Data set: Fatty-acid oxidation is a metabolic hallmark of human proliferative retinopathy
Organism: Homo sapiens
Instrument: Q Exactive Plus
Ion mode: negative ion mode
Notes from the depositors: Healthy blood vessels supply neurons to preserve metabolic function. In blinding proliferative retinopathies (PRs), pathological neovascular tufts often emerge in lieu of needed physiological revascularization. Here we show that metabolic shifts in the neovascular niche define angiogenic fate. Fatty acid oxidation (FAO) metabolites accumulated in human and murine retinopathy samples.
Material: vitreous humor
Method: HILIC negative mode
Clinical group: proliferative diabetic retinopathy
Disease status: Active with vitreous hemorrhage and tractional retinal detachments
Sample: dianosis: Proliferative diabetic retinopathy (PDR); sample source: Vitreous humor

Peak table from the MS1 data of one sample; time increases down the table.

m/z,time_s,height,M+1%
256.934,234,6.0e5,-
168.078,234,5.8e5,-
567.356,234,5.7e5,-
498.296,234,5.6e5,27
340.935,234,4.5e5,-
557.335,234,4.5e5,-
174.002,234,4.4e5,-
472.281,234,3.8e5,-
571.351,234,3.7e5,-
584.382,234,3.7e5,-
474.996,234,3.4e5,-
102.957,234,2.8e5,-
581.371,234,2.7e5,-
250.968,234,2.6e5,-
604.896,234,2.6e5,-
522.296,234,2.5e5,-
512.312,234,2.3e5,-
689.417,234,1.9e5,-
473.266,234,1.9e5,-
363.985,234,1.7e5,-
119.973,234,1.6e5,-
198.976,234,1.3e6,-
286.945,234,4.0e5,-
269.088,234,3.9e5,-
420.941,234,3.8e5,-
163.991,234,3.7e5,-
165.042,234,3.6e5,-
176.928,234,2.7e5,-
422.938,234,2.6e5,-
370.945,234,2.2e5,-
288.942,234,2.2e5,-
212.021,234,2.2e5,-
344.904,234,2.1e5,-
152.884,235,1.3e6,-
258.931,235,5.0e5,-
174.931,235,4.0e5,-
368.948,235,3.5e5,-
230.983,235,2.2e5,-
231.063,235,1.9e5,-
238.968,235,1.8e5,-
450.951,235,1.8e5,-
156.965,235,1.7e5,-
172.958,235,1.1e6,-
314.893,235,6.0e5,-
130.051,235,5.3e5,-
316.890,235,3.6e5,-
312.986,235,2.5e5,-
318.887,235,2.1e5,-
396.896,235,2.0e5,-
226.924,235,1.8e5,-
288.986,235,4.0e5,-
144.067,235,3.4e5,-
234.887,235,2.8e5,-
380.815,235,1.8e5,-
148.987,235,1.4e5,-
117.976,235,4.3e5,16
292.845,235,3.8e5,-
232.890,235,3.5e5,-
320.859,235,3.2e5,-
290.848,235,2.7e5,-
294.843,235,1.7e5,-
138.875,235,1.6e5,-
250.835,235,1.6e5,-
192.959,235,1.5e5,-
177.023,236,4.8e5,-
262.900,236,3.4e5,-
197.032,236,1.7e5,-
175.025,236,1.5e5,-
151.007,236,1.7e6,-
145.014,236,9.1e5,-
195.811,236,7.1e5,-
136.892,236,5.4e5,-
263.104,236,5.0e5,-
74.025,236,4.2e5,-
346.901,236,2.2e5,-
135.895,236,1.9e5,-
132.996,236,1.8e5,-
186.114,236,1.8e5,-
204.088,236,1.6e5,-
468.327,236,1.1e6,29
254.080,236,8.9e5,-
197.808,236,8.4e5,-
205.017,236,7.6e5,-
116.035,236,5.7e5,-
335.079,236,5.5e5,-
199.805,236,4.5e5,-
322.856,236,4.2e5,-
228.986,236,4.2e5,-
210.974,236,3.2e5,-
264.897,236,3.0e5,-
163.061,236,2.7e5,-
324.853,236,2.2e5,-
309.082,236,2.0e5,-
130.957,236,2.0e5,-
136.878,236,2.0e5,-
142.051,236,1.8e5,-
440.680,236,1.7e5,-
620.550,236,1.7e5,-
318.953,236,1.6e5,-
242.176,236,1.6e5,-
